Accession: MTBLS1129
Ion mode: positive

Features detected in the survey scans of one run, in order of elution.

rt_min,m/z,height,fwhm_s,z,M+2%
3.43,220.026,3.2e3,4,-,-
3.43,712.225,3.0e3,4,-,-
3.43,406.050,2.7e3,3,-,-
3.44,236.999,3.5e3,8,-,-
3.44,805.385,3.2e3,3,-,-
3.44,805.587,2.6e3,3,-,-
3.45,199.188,4.2e3,76,-,-
3.45,640.659,2.7e3,2,3,-
3.46,118.122,7.4e3,13,-,-
3.47,167.551,3.4e3,5,-,-
3.47,272.936,1.1e4,8,-,-
3.47,775.500,3.7e3,4,-,-
3.48,723.935,2.5e3,3,-,-
3.48,239.969,1.2e4,11,-,-
3.48,229.139,3.8e3,7,-,-
3.48,723.736,3.2e3,3,-,-
3.49,304.248,1.2e4,2,1,-
3.49,282.903,4.3e3,2,-,-
3.49,723.800,3.9e3,2,-,-
3.49,835.380,3.2e3,2,2,-
3.49,668.508,2.7e3,2,-,-
3.49,835.149,3.3e3,4,-,-
3.50,241.999,2.5e3,2,-,-
3.50,331.209,1.0e4,4,-,-
3.51,98.985,5.5e3,3,-,-
3.51,183.079,3.6e3,3,-,-
3.51,205.060,2.6e3,3,-,-
3.52,88.954,2.1e4,2,-,-
3.52,198.940,1.6e4,47,-,-
3.52,188.919,1.0e4,1,-,-
3.52,231.908,8.4e3,21,-,-
3.52,280.097,5.8e3,1,-,-
3.52,216.950,3.6e3,36,-,-
3.52,185.022,1.0e4,47,-,-
3.52,257.975,7.9e3,2,-,-
3.52,126.989,5.0e3,73,-,-
3.52,271.920,2.9e3,2,-,-
3.53,274.965,3.6e3,9,-,-
3.54,171.150,1.1e4,3,1,-
3.54,245.917,2.9e3,4,-,-
3.54,679.356,2.6e3,3,2,-
3.55,219.214,8.7e3,3,-,-
3.55,712.048,7.3e3,3,3,-
3.56,257.979,8.4e3,8,-,-
3.56,678.773,4.4e3,2,-,-
3.56,678.573,4.3e3,2,-,-
3.56,847.962,3.9e3,3,2,-
3.56,678.371,3.0e3,2,-,-
3.56,219.899,2.9e3,7,-,-
3.57,847.712,2.7e3,2,2,-
3.57,256.954,3.8e3,23,-,-
3.57,255.219,2.6e3,3,-,-
3.58,209.202,3.0e3,4,-,-
3.58,271.916,2.9e3,8,-,-
3.59,145.002,2.8e3,2,-,-
3.60,245.914,3.0e3,8,-,-
3.60,897.068,3.3e3,3,-,-
3.60,896.959,2.7e3,2,-,-
3.61,695.882,5.0e3,3,2,-
3.61,241.203,8.5e3,2,-,-
3.61,236.168,6.4e3,5,1,-
3.61,481.401,4.4e3,2,-,-
3.61,219.896,3.3e3,3,-,-
3.62,217.104,1.0e4,3,-,-
3.62,747.556,2.6e3,2,-,-
3.62,149.060,1.6e4,3,1,-
3.62,217.107,9.7e3,4,-,-
3.62,118.065,8.3e3,6,-,-
3.62,199.131,6.0e3,2,-,-
3.62,295.049,4.9e3,3,-,-
3.62,815.515,2.8e3,2,-,-
3.63,312.152,4.0e3,3,1,-
3.64,646.575,1.0e4,3,-,-
3.64,646.324,7.4e3,2,2,-
3.64,861.425,4.2e3,3,3,-
3.64,709.446,2.7e3,2,-,-
3.65,331.204,5.7e3,3,-,-
3.66,768.422,3.8e3,3,-,-
3.66,921.902,3.5e3,3,-,-
3.66,219.899,3.2e3,3,-,-
3.66,768.253,2.5e3,3,3,-
3.67,156.041,5.6e3,264,-,-
3.67,703.573,8.3e3,15,1,20
3.67,218.151,5.5e3,145,-,-
3.68,884.679,8.8e3,3,-,-
3.68,257.975,8.1e3,4,-,-
3.68,177.953,3.8e3,117,-,-
3.68,761.590,3.6e3,8,1,-
3.68,737.401,8.9e3,3,-,-
3.68,118.123,7.9e3,4,-,-
3.68,884.478,7.8e3,3,1,-
3.68,737.736,5.3e3,3,-,-
3.68,884.277,3.1e3,3,-,-
3.68,885.281,3.1e3,3,-,-
3.68,737.066,2.8e3,3,1,-
3.68,145.005,2.6e3,6,-,-
3.69,884.880,7.9e3,3,-,-
3.69,737.233,7.1e3,3,3,-
3.69,885.081,6.1e3,3,-,-
3.69,371.265,5.0e3,22,-,-
3.69,342.080,4.5e3,3,-,-
3.69,236.999,3.7e3,23,-,-
3.69,147.035,3.0e3,57,-,-
3.69,249.918,2.7e3,29,-,-
3.69,737.900,2.7e3,3,-,-
3.71,274.965,3.6e3,5,-,-
3.75,337.226,1.5e4,3,1,-
3.75,242.002,2.6e3,3,-,-
3.75,891.236,4.8e3,3,-,-
3.75,742.532,3.6e3,3,3,-
3.75,218.977,2.7e3,3,-,-
3.75,145.006,2.7e3,5,-,-
3.76,257.979,7.6e3,3,-,-
3.76,264.121,5.7e3,4,-,-
3.76,891.033,4.1e3,3,-,-
3.76,891.433,3.2e3,3,-,-
3.76,245.917,2.8e3,4,-,-
3.77,282.903,4.3e3,8,-,-
3.77,914.890,5.1e3,3,-,-
3.77,768.070,5.0e3,3,3,-
3.77,922.080,3.9e3,3,-,-
3.77,918.483,2.9e3,3,-,-
3.78,762.248,2.0e4,3,-,-
3.78,914.495,1.7e4,3,-,-
3.78,761.583,1.4e4,4,1,-
3.78,914.693,1.0e4,3,-,-
3.78,913.690,8.5e3,3,-,-
3.78,921.682,5.4e3,3,-,-
3.78,921.478,4.4e3,3,1,-
3.78,918.686,2.9e3,3,-,-
3.78,658.631,2.5e3,2,-,-
3.78,768.237,5.8e3,3,3,-
3.78,921.881,5.2e3,3,-,-
3.78,362.056,3.2e3,3,-,-
3.78,271.916,2.5e3,6,-,-
3.79,385.146,8.0e3,3,1,-
3.79,399.265,2.8e3,11,-,-
3.80,260.925,3.2e3,10,-,-
3.81,245.914,2.6e3,2,-,-
3.82,241.999,3.1e3,3,-,-
3.82,272.933,1.2e4,43,-,-
3.83,844.249,4.3e3,3,-,-
3.83,844.447,4.1e3,2,-,-
3.83,204.174,3.7e3,3,-,-
3.83,844.651,3.0e3,3,-,-
3.84,82.014,4.4e3,272,-,-
3.84,315.177,4.1e3,4,-,-
3.84,844.049,3.6e3,3,-,-
3.84,257.979,7.6e3,2,-,-
3.85,147.037,2.4e3,2,-,-
3.85,389.248,3.1e3,4,-,-
3.86,274.965,3.5e3,7,-,-
3.86,398.762,6.1e3,22,-,-
3.86,89.507,2.8e3,167,-,-
3.86,245.914,2.7e3,2,-,-
3.87,218.977,2.7e3,4,-,-
3.88,758.567,1.8e4,23,1,-
3.88,232.927,1.1e4,258,-,-
3.88,282.907,4.5e3,10,-,-
3.88,230.890,2.5e3,21,-,-
3.88,399.260,3.2e3,10,-,-
3.88,781.553,2.9e3,7,-,-
3.89,412.775,2.6e3,7,-,-
3.89,977.643,2.6e3,2,-,-
3.89,231.907,6.9e3,38,-,-
3.89,56.966,2.6e3,154,-,-
3.90,245.917,2.8e3,5,-,-
3.91,147.034,3.0e3,22,-,-
3.92,272.936,1.1e4,3,-,-
3.92,780.548,5.2e3,17,-,-
3.93,257.979,6.9e3,3,-,-
3.93,478.327,3.4e3,27,-,-
3.93,808.583,2.9e3,11,-,-
3.93,784.581,6.0e3,21,-,-
3.93,838.501,4.1e3,2,-,-
3.93,811.595,3.3e3,10,-,-
3.94,655.554,3.0e3,2,-,-
3.95,218.974,3.0e3,9,-,-
3.95,257.975,7.1e3,3,-,-
3.95,890.970,5.1e3,4,-,-
3.95,950.236,5.1e3,4,-,-
3.95,785.585,3.7e3,11,-,-
3.95,219.899,3.5e3,4,-,-
3.95,400.271,2.8e3,20,-,-
3.95,806.561,2.8e3,4,-,-
3.96,810.594,4.9e3,9,-,-
3.96,783.568,2.6e3,11,-,-
3.96,785.367,2.6e3,2,-,-
3.96,704.570,2.5e3,5,-,-
3.96,760.582,2.1e4,25,-,-
3.96,883.537,3.3e3,5,-,-
3.97,942.370,4.1e3,2,-,-
3.97,238.178,2.5e3,2,-,-
3.98,724.525,2.7e3,19,-,-
3.98,236.999,3.3e3,4,-,-
3.99,249.918,2.7e3,40,-,-
3.99,412.777,2.9e3,13,2,-
3.99,768.547,2.8e3,10,-,-
4.00,399.770,6.2e3,23,-,-
4.00,950.498,3.2e3,3,-,-
